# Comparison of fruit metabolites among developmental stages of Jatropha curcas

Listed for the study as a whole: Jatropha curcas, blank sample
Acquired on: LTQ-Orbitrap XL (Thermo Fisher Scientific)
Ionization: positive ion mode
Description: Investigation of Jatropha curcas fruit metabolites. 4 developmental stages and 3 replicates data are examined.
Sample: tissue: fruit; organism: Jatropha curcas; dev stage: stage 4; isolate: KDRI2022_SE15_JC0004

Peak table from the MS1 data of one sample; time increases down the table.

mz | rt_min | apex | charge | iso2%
401.087 | 6.02 | 1.5e5 | - | -
214.092 | 6.02 | 6.9e4 | - | -
151.060 | 6.02 | 5.4e4 | - | -
179.055 | 6.05 | 4.6e5 | 1 | -
115.039 | 6.05 | 1.6e5 | - | -
341.108 | 6.05 | 1.3e5 | - | -
144.066 | 6.05 | 1.3e5 | - | -
475.088 | 6.05 | 1.3e5 | 1 | -
253.128 | 6.05 | 1.1e5 | - | -
109.028 | 6.05 | 9.7e4 | - | -
160.061 | 6.05 | 8.1e4 | - | -
359.119 | 6.05 | 5.9e4 | - | -
104.102 | 6.05 | 5.0e4 | - | -
309.129 | 6.08 | 3.3e5 | 1 | -
540.613 | 6.08 | 2.5e5 | 3 | -
241.128 | 6.08 | 2.1e5 | - | -
411.090 | 6.08 | 1.9e5 | 1 | -
165.076 | 6.08 | 1.7e5 | - | -
157.050 | 6.08 | 1.5e5 | - | -
181.071 | 6.08 | 1.5e5 | - | -
385.171 | 6.08 | 1.3e5 | - | -
176.103 | 6.08 | 9.5e4 | - | -
147.065 | 6.08 | 9.3e4 | - | -
390.161 | 6.08 | 7.2e4 | - | -
129.055 | 6.08 | 6.8e4 | - | -
401.129 | 6.08 | 6.3e4 | - | -
240.108 | 6.08 | 5.1e4 | - | -
298.073 | 6.08 | 4.4e4 | - | -
163.063 | 6.08 | 4.4e4 | - | -
185.045 | 6.11 | 4.4e5 | 1 | -
239.076 | 6.11 | 2.5e5 | - | -
490.177 | 6.11 | 2.4e5 | 1 | -
355.124 | 6.11 | 2.0e5 | 1 | -
167.034 | 6.11 | 1.7e5 | - | -
155.034 | 6.11 | 1.2e5 | - | -
372.119 | 6.11 | 1.2e5 | 2 | -
141.055 | 6.11 | 1.2e5 | - | -
262.104 | 6.11 | 1.1e5 | - | -
175.060 | 6.11 | 1.1e5 | - | -
205.071 | 6.11 | 1.0e5 | - | -
159.065 | 6.11 | 6.8e4 | - | -
221.042 | 6.11 | 5.4e4 | - | -
385.134 | 6.11 | 5.0e4 | - | -
194.048 | 6.11 | 4.7e4 | - | -
187.037 | 6.11 | 4.4e4 | - | -
166.053 | 6.13 | 3.5e5 | 1 | -
221.066 | 6.13 | 3.1e5 | - | -
219.171 | 6.13 | 2.8e5 | - | -
281.123 | 6.13 | 2.7e5 | 1 | -
434.187 | 6.13 | 2.5e5 | 1 | -
177.076 | 6.13 | 2.3e5 | - | -
164.092 | 6.13 | 1.4e5 | - | -
115.087 | 6.13 | 1.2e5 | - | -
219.021 | 6.13 | 6.5e4 | - | -
238.092 | 6.13 | 6.3e4 | - | -
388.094 | 6.13 | 5.6e4 | - | -
194.103 | 6.13 | 5.6e4 | - | -
367.064 | 6.13 | 4.4e4 | - | -
266.124 | 6.16 | 4.9e5 | 1 | -
342.140 | 6.16 | 4.4e5 | 1 | -
363.069 | 6.16 | 2.0e5 | - | -
380.108 | 6.16 | 1.9e5 | 2 | -
307.103 | 6.16 | 1.9e5 | - | -
705.186 | 6.16 | 1.6e5 | 1 | -
885.250 | 6.16 | 1.1e5 | 1 | -
523.187 | 6.16 | 8.4e4 | - | -
179.129 | 6.16 | 8.4e4 | - | -
709.199 | 6.16 | 8.4e4 | - | -
608.240 | 6.16 | 8.0e4 | - | -
525.122 | 6.16 | 7.9e4 | - | -
384.150 | 6.16 | 6.7e4 | - | -
247.081 | 6.16 | 5.8e4 | - | -
684.257 | 6.16 | 5.3e4 | - | -
282.119 | 6.16 | 4.4e4 | - | -
175.108 | 6.18 | 3.8e5 | - | -
271.082 | 6.18 | 3.7e5 | 1 | -
226.129 | 6.18 | 3.1e5 | - | -
522.203 | 6.18 | 3.0e5 | - | -
259.081 | 6.18 | 2.8e5 | 1 | -
282.087 | 6.18 | 2.3e5 | - | -
162.113 | 6.18 | 2.2e5 | - | -
487.166 | 6.18 | 2.1e5 | - | -
253.071 | 6.18 | 1.7e5 | - | -
649.219 | 6.18 | 1.2e5 | - | -
223.060 | 6.18 | 1.2e5 | - | -
370.171 | 6.18 | 1.0e5 | - | -
667.230 | 6.18 | 1.0e5 | 1 | -
298.062 | 6.18 | 1.0e5 | 2 | -
113.023 | 6.18 | 9.3e4 | - | -
249.072 | 6.18 | 9.1e4 | - | -
279.119 | 6.18 | 7.3e4 | - | -
864.321 | 6.18 | 6.7e4 | - | -
106.086 | 6.18 | 5.8e4 | - | -
197.012 | 6.18 | 5.5e4 | - | -
591.189 | 6.18 | 4.9e4 | - | -
423.090 | 6.18 | 4.7e4 | - | -
319.103 | 6.18 | 4.2e4 | - | -
290.076 | 6.21 | 3.1e5 | 2 | -
256.103 | 6.21 | 2.2e5 | - | -
310.114 | 6.21 | 2.1e5 | - | -
